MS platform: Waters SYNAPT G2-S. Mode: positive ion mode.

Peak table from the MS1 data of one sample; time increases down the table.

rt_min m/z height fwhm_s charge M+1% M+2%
11.27 744.097 3.1e3 15 - - -
11.27 867.576 3.0e3 6 - - -
11.27 810.745 2.9e3 8 - - -
11.27 759.922 2.8e3 9 - - -
11.27 697.662 2.8e3 13 - - -
11.27 718.275 2.7e3 9 - - -
11.27 706.275 2.7e3 6 - - -
11.27 813.945 2.4e3 15 - - -
11.29 705.080 3.3e3 8 - - -
11.29 703.970 3.3e3 6 - - -
11.29 824.541 3.3e3 8 - - -
11.29 762.727 3.1e3 6 - - -
11.29 760.332 3.1e3 14 - - -
11.29 735.294 3.0e3 11 - - -
11.29 773.116 2.9e3 15 - - -
11.29 734.662 2.9e3 7 3 122 -
11.29 743.101 2.9e3 16 - - -
11.29 791.126 2.8e3 10 - - -
11.29 764.908 2.6e3 11 - - -
11.29 724.702 2.3e3 7 - - -
11.32 792.347 3.3e3 8 - - -
11.32 743.300 3.2e3 11 - - -
11.32 704.459 3.2e3 23 - - -
11.32 732.477 3.2e3 22 - - -
11.32 845.562 3.2e3 13 - - -
11.32 866.577 3.1e3 24 - - -
11.32 696.674 3.1e3 6 - - -
11.32 694.130 3.0e3 10 - - -
11.32 726.289 2.9e3 11 - - -
11.32 711.138 2.9e3 7 - - -
11.32 710.315 2.9e3 11 - - -
11.32 786.508 2.9e3 16 - - -
11.32 780.337 2.9e3 8 - - -
11.32 840.556 2.8e3 24 - - -
11.32 810.346 2.8e3 9 - - -
11.32 717.879 2.7e3 9 - - -
11.32 712.980 2.6e3 6 - - -
11.32 766.347 2.6e3 9 - - -
11.32 716.145 2.6e3 9 - - -
11.32 658.448 2.5e3 9 - - -
11.32 861.570 2.4e3 14 - - -
11.32 750.913 2.4e3 9 - - -
11.32 759.002 2.3e3 11 - - -
11.32 678.629 2.3e3 6 - - -
11.32 718.641 2.2e3 7 - - -
11.34 792.935 3.3e3 11 - - -
11.34 783.137 3.3e3 9 - - -
11.34 768.502 3.3e3 22 - - -
11.34 724.900 3.2e3 10 - - -
11.34 733.309 3.2e3 11 - - -
11.34 708.083 3.2e3 10 - - -
11.34 719.987 3.2e3 25 - - -
11.34 810.553 3.1e3 7 - - -
11.34 785.323 3.1e3 13 - - -
11.34 678.864 3.1e3 6 - - -
11.34 865.586 3.1e3 17 - - -
11.34 895.598 3.1e3 16 - - -
11.34 801.740 2.9e3 8 - - -
11.34 856.574 2.9e3 9 - - -
11.34 792.145 2.9e3 11 - - -
11.34 707.883 2.8e3 10 - - -
11.34 755.704 2.8e3 12 - - -
11.34 688.863 2.7e3 7 - - -
11.34 796.337 2.6e3 16 - - -
11.34 763.327 2.5e3 8 - - -
11.34 727.820 2.2e3 8 - - -
11.34 649.440 2.2e3 7 - - -
11.35 745.315 3.2e3 12 - - -
11.35 720.088 3.0e3 16 - - -
11.35 741.998 3.0e3 36 - - -
11.35 773.686 3.0e3 8 - - -
11.35 749.007 3.0e3 28 - - -
11.35 671.449 3.0e3 13 - - -
11.35 720.812 2.6e3 8 - - -
11.35 709.074 2.5e3 10 - - -
11.35 748.289 2.4e3 8 - - -
11.37 742.476 2.9e3 10 - - -
11.37 724.303 2.9e3 6 - - -
11.37 850.576 2.8e3 17 - - -
11.37 787.020 2.7e3 6 - - -
11.37 784.725 2.7e3 15 - - -
11.37 885.589 2.6e3 9 - - -
11.37 859.570 2.6e3 25 1 87 -
11.37 762.336 2.6e3 10 - - -
11.37 822.152 2.4e3 4 - - -
11.37 680.962 2.4e3 10 - - -
11.37 738.161 2.3e3 4 - - -
11.37 744.831 2.3e3 11 3 118 -
11.39 801.939 3.2e3 11 - - -
11.39 839.556 3.2e3 17 - - -
11.39 791.944 3.1e3 6 - - -
11.39 880.594 3.1e3 8 - - -
11.39 738.096 3.1e3 6 - - -
11.39 709.277 3.1e3 8 - - -
11.39 804.741 3.1e3 12 - - -
11.39 806.529 3.0e3 17 - - -
11.39 719.819 3.0e3 9 - - -
11.39 745.112 2.8e3 7 - - -
11.39 767.115 2.7e3 13 - - -
11.39 670.260 2.7e3 7 - - -
11.39 705.312 2.7e3 6 - - -
11.39 744.166 2.5e3 9 - - -
11.39 712.814 2.5e3 8 - - -
11.39 833.058 2.4e3 9 2 132 -
11.39 736.711 2.3e3 4 - - -
11.39 763.001 2.2e3 5 - - -
11.39 811.302 1.9e3 8 - - -
11.41 758.906 3.2e3 10 - - -
11.41 776.018 3.2e3 14 - - -
11.41 879.594 3.2e3 6 - - -
11.41 804.943 3.1e3 11 - - -
11.41 775.922 3.0e3 11 - - -
11.41 705.972 3.0e3 9 - - -
11.41 796.137 2.7e3 16 - - -
11.41 801.034 2.7e3 13 2 138 -
11.41 807.943 2.6e3 15 - - -
11.41 737.101 2.6e3 6 - - -
11.41 754.009 2.6e3 10 - - -
11.41 729.288 2.6e3 11 - - -
11.41 803.755 2.6e3 5 - - -
11.41 770.913 2.5e3 14 - - -
11.41 814.147 2.5e3 7 - - -
11.41 720.683 2.4e3 10 - - -
11.41 775.125 2.3e3 6 - - -
11.42 737.702 3.3e3 8 - - -
11.42 698.288 3.2e3 12 - - -
11.42 854.574 3.1e3 16 - - -
11.42 679.462 3.0e3 7 - - -
11.42 736.479 2.9e3 8 - - -
11.42 749.902 2.8e3 11 - - -
11.42 737.899 2.7e3 14 - - -
11.42 754.174 2.6e3 6 - - -
11.42 773.290 2.6e3 4 - - -
11.42 737.823 2.5e3 6 - - -
11.42 704.654 2.5e3 6 - - -
11.42 794.548 2.5e3 6 - - -
11.42 762.176 2.3e3 6 - - -
11.44 677.451 3.0e3 14 - - -
11.44 818.541 2.9e3 13 - - -
11.44 756.723 2.7e3 8 - - -
11.44 816.535 2.7e3 18 - - -
11.44 762.105 2.5e3 16 - - -
11.44 747.995 2.4e3 6 - - -
11.44 729.995 2.3e3 6 - - -
11.44 847.574 2.3e3 13 - - -
11.44 768.118 2.1e3 6 - - -
11.46 766.318 3.0e3 8 - - -
11.46 718.902 2.9e3 6 - - -
11.46 723.150 2.7e3 8 - - -
11.46 825.156 2.5e3 9 - - -
11.46 759.106 2.5e3 5 - - -
11.46 795.740 2.5e3 10 - - -
11.46 722.319 2.4e3 7 3 97 -
11.46 765.003 2.3e3 7 - - -
11.46 833.762 2.1e3 6 - - -
11.47 779.319 3.3e3 16 - - -
11.47 673.460 3.1e3 8 - - -
11.47 727.704 3.0e3 8 - - -
11.47 788.124 3.0e3 15 - - -
11.47 746.671 2.8e3 8 3 87 -
11.47 757.329 2.8e3 7 - - -
11.47 681.462 2.6e3 7 - - -
11.47 690.671 2.6e3 7 - - -
11.47 723.086 2.5e3 5 - - -
11.47 794.949 2.5e3 6 - - -
11.47 733.156 2.4e3 7 - - -
11.47 708.969 2.2e3 11 - - -
11.47 712.076 2.2e3 5 - - -
11.47 740.162 1.9e3 6 - - -
11.49 778.128 3.3e3 16 - - -
11.49 741.300 3.3e3 13 - - -
11.49 711.285 3.2e3 11 - - -
11.49 782.510 3.0e3 17 - - -
11.49 787.927 3.0e3 9 - - -
11.49 715.809 2.9e3 22 - - -
11.49 710.888 2.9e3 8 - - -
11.49 824.955 2.9e3 11 1 67 -
11.49 791.128 2.8e3 12 - - -
11.49 723.882 2.8e3 13 - - -
11.49 769.918 2.8e3 7 - - -
11.49 786.350 2.7e3 7 - - -
11.49 746.839 2.4e3 9 - - -
11.49 725.982 2.2e3 12 - - -
11.49 825.356 2.2e3 7 - - -
11.49 816.154 2.0e3 8 - - -
11.51 761.905 3.1e3 7 - - -
11.51 701.295 3.0e3 13 - - -
11.51 739.334 2.9e3 7 3 87 -
11.51 710.685 2.8e3 6 - - -
11.51 740.702 2.8e3 15 - - -
11.51 747.915 2.7e3 10 - - -
11.51 791.322 2.7e3 7 - - -
11.51 719.303 2.7e3 9 - - -
11.51 778.926 2.7e3 12 - - -
11.51 669.451 2.6e3 11 - - -
11.51 786.144 2.5e3 9 - - -
11.51 788.048 2.2e3 4 - - -
11.51 708.314 2.1e3 6 3 134 -
11.53 782.529 3.3e3 27 - - -
11.53 779.122 3.3e3 9 - - -
11.53 753.101 3.1e3 15 - - -
11.53 845.565 3.0e3 19 - - -
11.53 702.282 3.0e3 14 - - -
11.53 848.566 2.9e3 47 - - -
11.53 692.483 2.8e3 13 - - -
11.53 703.274 2.5e3 9 - - -
11.53 739.113 2.4e3 9 - - -
11.53 754.674 2.3e3 11 - - -
11.53 715.148 2.3e3 10 - - -
11.53 739.167 2.1e3 10 2 124 -
11.54 815.553 3.2e3 17 - - -
11.54 867.571 2.8e3 7 - - -
11.54 741.096 2.6e3 10 - - -
11.54 692.286 2.4e3 7 - - -
11.54 715.322 2.4e3 10 - - -
11.54 732.988 2.2e3 16 - - -
11.54 750.099 2.0e3 11 - - -
11.54 817.344 1.9e3 8 - - -
11.56 807.346 3.3e3 9 - - -
11.56 769.721 3.1e3 16 - - -
11.56 693.277 2.8e3 10 - - -
11.56 724.822 2.7e3 7 2 96 -
11.56 811.740 2.7e3 14 - - -
11.56 807.748 2.6e3 9 - - -
11.56 742.659 2.5e3 9 - - -
11.56 731.695 2.5e3 23 - - -
11.56 791.329 2.3e3 9 - - -
11.56 732.160 2.2e3 7 2 145 -
11.56 827.959 2.0e3 11 - - -
11.59 789.934 3.3e3 11 - - -
11.59 703.467 3.3e3 8 - - -
11.59 866.579 3.3e3 15 - - -
11.59 738.506 3.3e3 10 - - -
11.59 725.649 3.3e3 10 - - -
11.59 702.079 3.3e3 11 - - -
11.59 782.019 3.3e3 9 - - -
11.59 724.658 3.2e3 12 - - -
11.59 726.883 3.1e3 12 - - -
11.59 770.315 3.1e3 12 - - -
11.59 723.479 3.1e3 19 - - -
11.59 828.553 3.0e3 33 - - -
11.59 752.704 3.0e3 9 - - -
11.59 761.112 2.9e3 15 - - -
11.59 873.593 2.9e3 9 - - -
11.59 816.351 2.8e3 11 - - -
11.59 694.267 2.7e3 9 - - -
11.59 799.732 2.7e3 9 - - -
11.59 746.004 2.7e3 6 2 141 -
11.59 706.485 2.7e3 9 - - -
11.59 715.075 2.6e3 11 - - -
11.59 676.455 2.6e3 13 - - -
11.59 693.800 2.5e3 10 - - -
11.59 700.141 2.5e3 7 3 144 -
11.59 761.315 2.5e3 11 - - -
11.59 786.731 2.5e3 10 - - -
11.59 684.670 2.5e3 7 - - -
11.59 748.491 2.5e3 12 - - -
11.59 790.538 2.5e3 12 - - -
11.59 776.534 2.4e3 13 - - -
11.59 764.716 2.2e3 14 - - -
11.59 701.135 2.2e3 9 - - -
11.59 682.460 2.2e3 7 - - -
11.59 832.547 2.0e3 13 - - -
11.61 759.728 3.1e3 11 - - -
11.61 781.130 3.1e3 14 - - -
11.61 769.316 3.0e3 12 - - -
11.61 718.311 3.0e3 10 - - -
11.61 744.298 2.8e3 15 - - -
11.61 767.019 2.7e3 15 2 98 -
11.61 777.926 2.5e3 14 - - -
11.61 795.526 2.5e3 14 - - -
11.61 727.301 2.4e3 14 - - -
11.61 781.725 2.4e3 13 - - -
11.61 751.493 2.4e3 8 - - -
11.61 752.115 2.4e3 14 - - -
11.61 756.682 2.3e3 10 - - -
11.61 760.009 2.3e3 12 - - -
11.61 672.452 2.2e3 11 - - -
11.61 731.098 2.1e3 10 - - -
11.61 718.147 2.0e3 11 - - -
11.61 865.587 2.0e3 8 - - -
11.61 790.335 1.7e3 11 - - -
11.62 742.325 3.2e3 12 - - -
11.62 684.469 3.2e3 18 - - -
11.62 760.720 3.2e3 9 - - -
11.62 760.321 3.1e3 15 - - -
11.62 780.930 3.1e3 11 - - -
11.62 743.903 3.0e3 10 - - -
11.62 739.309 2.8e3 11 - - -
11.62 818.557 2.8e3 11 - - -
11.62 809.361 2.7e3 12 - - -
11.62 752.903 2.4e3 6 - - -
11.62 765.111 2.4e3 10 - - -
11.62 810.348 2.3e3 10 - - -
11.62 751.005 2.2e3 14 - - -
11.64 756.101 3.1e3 10 - - -
11.64 722.895 3.0e3 9 - - -
11.64 692.968 2.7e3 7 - - -
11.64 717.322 2.6e3 17 - - -
11.64 712.898 2.6e3 8 - - -
11.64 743.493 2.5e3 13 - - -
11.64 756.014 2.5e3 15 - - -
11.64 714.681 2.5e3 6 - - -
11.64 788.945 2.4e3 11 - - -
11.64 720.815 2.4e3 10 - - -
11.64 773.315 2.3e3 10 - - -
11.64 704.297 2.3e3 10 - - -
11.64 710.977 2.3e3 5 - - -
11.64 710.153 1.9e3 11 3 155 -
11.64 745.830 1.6e3 9 - - -
11.66 713.487 3.1e3 17 - - -
11.66 704.884 3.1e3 6 - - -
11.66 751.710 3.0e3 12 - - -
11.66 698.467 3.0e3 19 - - -
11.66 780.540 2.8e3 9 1 62 -
11.66 744.098 2.8e3 13 - - -
11.66 755.904 2.8e3 14 - - -
11.66 780.337 2.8e3 12 - - -
11.66 743.107 2.8e3 12 - - -
11.66 735.160 2.7e3 9 - - -
11.66 772.921 2.7e3 10 - - -
11.66 802.339 2.7e3 9 - - -
11.66 755.696 2.4e3 13 - - -
11.66 714.294 2.4e3 6 - - -
11.66 721.306 2.4e3 11 - - -
11.66 811.344 2.4e3 6 - - -
11.66 734.664 2.3e3 8 3 109 -
11.66 737.995 2.3e3 14 - - -
11.66 692.805 2.2e3 5 - - -
11.66 718.976 2.1e3 10 - - -
11.66 717.153 2.1e3 12 - - -
11.66 706.272 2.1e3 9 - - -
11.66 818.365 2.1e3 7 - - -
11.66 793.134 2.0e3 7 - - -
11.66 675.662 1.9e3 5 - - -
11.66 803.800 1.5e3 5 - - -
11.67 733.905 2.9e3 11 - - -
11.67 751.516 2.8e3 20 - - -
11.67 741.916 2.8e3 10 - - -
11.67 829.566 2.7e3 14 - - -
11.67 764.113 2.7e3 13 - - -
11.67 743.509 2.7e3 17 - - -
11.67 749.499 2.6e3 8 - - -
11.67 705.875 2.5e3 7 - - -
11.67 674.450 2.5e3 10 - - -
11.67 763.918 2.4e3 16 - - -
11.67 733.113 2.4e3 9 - - -
11.67 771.135 2.4e3 10 - - -
11.67 742.706 2.3e3 9 - - -
11.67 747.294 2.3e3 12 - - -
11.67 785.327 2.1e3 11 - - -
11.67 780.342 2.0e3 10 - - -
11.67 809.552 1.9e3 9 - - -
11.69 830.561 3.1e3 13 - - -
11.69 771.928 2.6e3 8 - - -
11.69 876.597 2.5e3 6 - - -
11.69 800.357 2.3e3 8 - - -
11.69 781.925 2.2e3 13 - - -
11.69 695.879 2.2e3 6 - - -
11.69 824.542 2.1e3 20 - - -
11.69 664.445 2.1e3 6 - - -
11.69 844.564 2.1e3 10 - - -
11.69 675.463 2.0e3 11 - - -
11.69 822.355 2.0e3 8 - - -
11.69 732.908 1.9e3 7 - - -
11.69 727.162 1.8e3 8 2 130 -
11.69 728.151 1.8e3 10 - - -
11.69 793.139 1.7e3 15 - - -
11.69 856.568 1.7e3 11 - - -
11.69 775.724 1.6e3 5 - - -
11.71 754.917 3.3e3 8 - - -
11.71 730.482 3.3e3 27 - - -
11.71 735.096 3.1e3 8 - - -
11.71 742.504 3.0e3 9 - - -
11.71 763.718 3.0e3 11 - - -
11.71 705.082 3.0e3 10 - - -
11.71 762.331 2.9e3 15 - - -
11.71 745.004 2.7e3 13 - - -
11.71 735.292 2.6e3 7 - - -
11.71 758.686 2.5e3 8 - - -
11.71 796.731 2.4e3 18 - - -
11.71 801.744 2.2e3 18 - - -
11.71 686.289 2.2e3 4 - - -
11.71 726.993 2.2e3 15 - - -
11.71 741.833 2.0e3 13 - - -
11.71 676.459 1.5e3 9 - - -
11.71 750.691 1.2e3 7 - - -
11.73 781.337 3.2e3 11 - - -
11.73 688.462 3.2e3 20 - - -
11.73 697.474 3.0e3 19 - - -
11.73 729.481 3.0e3 27 - - -
11.73 763.317 2.8e3 15 - - -
11.73 727.482 2.8e3 24 - - -
11.73 746.900 2.7e3 16 - - -
11.73 792.739 2.6e3 8 - - -
11.73 725.695 2.6e3 14 - - -
11.73 704.467 2.6e3 15 - - -
11.73 792.937 2.6e3 19 - - -
11.73 717.984 2.6e3 12 - - -
11.73 784.129 2.5e3 15 - - -
